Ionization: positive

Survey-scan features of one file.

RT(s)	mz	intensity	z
5	149.930	4.6e1	-
7	185.984	3.2e1	-
7	138.976	4.7e1	-
8	339.811	3.4e1	-
9	297.078	6.1e1	-
10	382.842	6.6e1	-
10	342.811	3.4e1	-
11	140.949	4.2e1	-
11	300.858	4.1e1	-
11	379.837	4.1e1	-
11	147.938	7.8e1	-
11	383.838	6.2e1	-
12	114.957	7.2e1	-
12	149.933	5.8e1	1
12	385.834	4.5e1	-
12	177.052	3.5e1	-
13	386.834	4.8e1	-
14	385.842	5.1e1	-
14	182.960	7.5e1	-
19	383.835	5.6e1	-
20	142.961	4.0e1	-
20	339.812	3.5e1	-
21	386.842	5.0e1	-
22	114.959	9.0e1	-
23	281.048	4.9e1	-
24	182.965	9.2e1	-
24	116.956	3.7e1	-
24	159.966	3.3e1	-
24	297.081	8.1e1	-
24	116.953	4.0e1	-
25	378.843	3.3e1	-
26	382.836	6.6e1	-
26	142.991	5.9e1	-
27	384.839	6.1e1	-
27	281.053	4.5e1	-
27	379.839	3.5e1	-
29	380.839	7.2e1	-
29	297.078	7.1e1	-
30	378.837	3.9e1	-
30	138.974	3.7e1	-
30	223.063	3.4e1	-
31	384.833	5.3e1	-
31	140.952	5.1e1	-
32	139.987	7.6e1	-
33	384.840	5.9e1	-
33	386.837	5.0e1	-
34	341.809	3.4e1	-
34	147.935	6.8e1	-
36	137.963	5.0e1	-
36	138.976	3.4e1	-
37	382.840	6.5e1	-
37	147.939	6.0e1	-
37	383.839	5.7e1	-
38	297.081	7.2e1	1
38	380.834	5.6e1	-
38	381.841	3.8e1	-
39	114.958	8.6e1	-
39	115.966	8.0e1	-
39	281.048	5.2e1	-
41	230.889	8.1e1	-
42	302.896	7.6e1	-
42	402.897	7.4e1	-
42	172.941	3.4e1	-
43	418.874	7.8e1	-
43	284.924	5.6e1	-
43	384.921	5.3e1	-
43	758.763	4.2e1	-
43	747.771	6.7e1	-
43	679.787	3.9e1	-
44	689.794	1.1e2	-
44	804.753	8.6e1	-
44	753.761	7.3e1	-
44	531.827	7.1e1	-
44	646.804	6.9e1	-
44	428.893	6.7e1	-
44	644.828	6.5e1	-
44	761.761	6.5e1	-
44	345.877	5.9e1	-
44	737.775	5.7e1	-
44	152.038	5.6e1	-
44	648.786	5.3e1	-
44	806.753	5.1e1	1
44	711.267	5.1e1	-
44	844.743	4.9e1	-
44	744.775	4.6e1	-
44	618.807	4.6e1	-
44	130.020	4.4e1	-
44	809.759	4.2e1	-
44	668.786	3.9e1	-
44	547.830	3.9e1	-
44	114.989	1.3e2	-
44	399.902	1.3e2	-
44	201.972	1.2e2	-
44	576.823	1.1e2	-
44	642.831	9.6e1	-
44	833.741	9.1e1	-
44	660.811	8.9e1	-
44	661.793	8.8e1	-
44	445.867	8.7e1	-
44	711.773	8.6e1	-
44	768.758	7.7e1	-
44	675.789	7.3e1	-
44	697.778	7.2e1	-
44	769.758	7.0e1	-
44	698.773	6.6e1	-
44	623.808	6.1e1	-
44	850.728	5.9e1	-
44	777.749	5.9e1	-
44	637.800	5.9e1	-
44	694.786	5.8e1	-
44	759.768	5.8e1	-
44	678.786	5.6e1	-
44	482.837	5.4e1	-
44	630.814	5.2e1	-
44	884.713	5.1e1	-
44	787.759	5.0e1	-
44	862.735	5.0e1	-
44	913.706	4.6e1	-
44	933.711	4.5e1	-
44	704.286	4.3e1	-
45	575.823	1.2e2	-
45	130.967	1.1e2	-
45	690.795	1.0e2	-
45	832.742	1.0e2	-
45	430.859	9.7e1	-
45	672.814	9.5e1	-
45	818.746	9.1e1	-
45	788.764	8.4e1	-
45	110.264	8.4e1	-
45	762.758	8.3e1	-
45	255.940	8.2e1	-
45	145.019	8.0e1	-
45	632.793	8.0e1	-
45	671.815	7.9e1	-
45	840.733	7.9e1	-
45	346.889	7.8e1	-
45	624.803	7.6e1	-
45	581.817	7.3e1	-
45	597.808	7.1e1	-
45	633.801	7.0e1	-
45	631.802	6.9e1	-
45	774.771	6.7e1	-
45	802.764	6.5e1	-
45	681.787	6.2e1	-
45	680.790	6.2e1	-
45	810.747	5.8e1	-
45	798.748	5.7e1	-
45	805.745	5.7e1	-
45	883.718	5.6e1	-
45	748.763	5.5e1	-
45	935.707	5.4e1	-
45	765.761	4.9e1	-
45	568.826	4.8e1	-
45	949.696	4.6e1	-
45	950.692	4.5e1	-
45	814.749	4.3e1	-
45	383.927	4.2e1	-
45	957.697	4.2e1	-
45	202.972	1.3e2	-
45	606.811	1.3e2	1
45	478.822	1.2e2	-
45	476.840	1.2e2	-
45	605.798	1.1e2	-
45	215.922	1.0e2	-
45	662.782	8.7e1	-
45	446.866	7.8e1	-
45	706.773	7.7e1	-
45	727.764	7.3e1	-
45	722.759	7.1e1	-
45	382.926	6.6e1	-
45	663.794	6.5e1	-
45	834.728	6.5e1	-
45	492.830	6.1e1	-
45	110.311	6.0e1	-
45	749.758	5.6e1	-
45	736.757	5.6e1	-
45	742.759	5.5e1	-
45	946.704	5.5e1	-
45	763.752	5.4e1	-
45	901.713	5.4e1	-
45	752.770	5.2e1	-
45	516.838	5.1e1	-
45	153.036	5.0e1	-
45	533.829	4.5e1	-
45	332.887	4.3e1	-
46	243.016	1.2e2	-
46	170.065	8.8e1	-
46	348.865	8.0e1	-
46	649.782	6.3e1	-
46	448.835	1.1e2	-
46	129.140	7.7e1	-
48	900.625	9.8e1	-
48	1120.516	6.3e1	-
48	212.842	1.0e2	-
48	1285.442	5.5e1	-
49	1226.482	6.9e1	-
49	1360.424	6.2e1	-
50	911.568	1.2e2	-
50	527.742	1.1e2	-
50	669.691	1.1e2	-
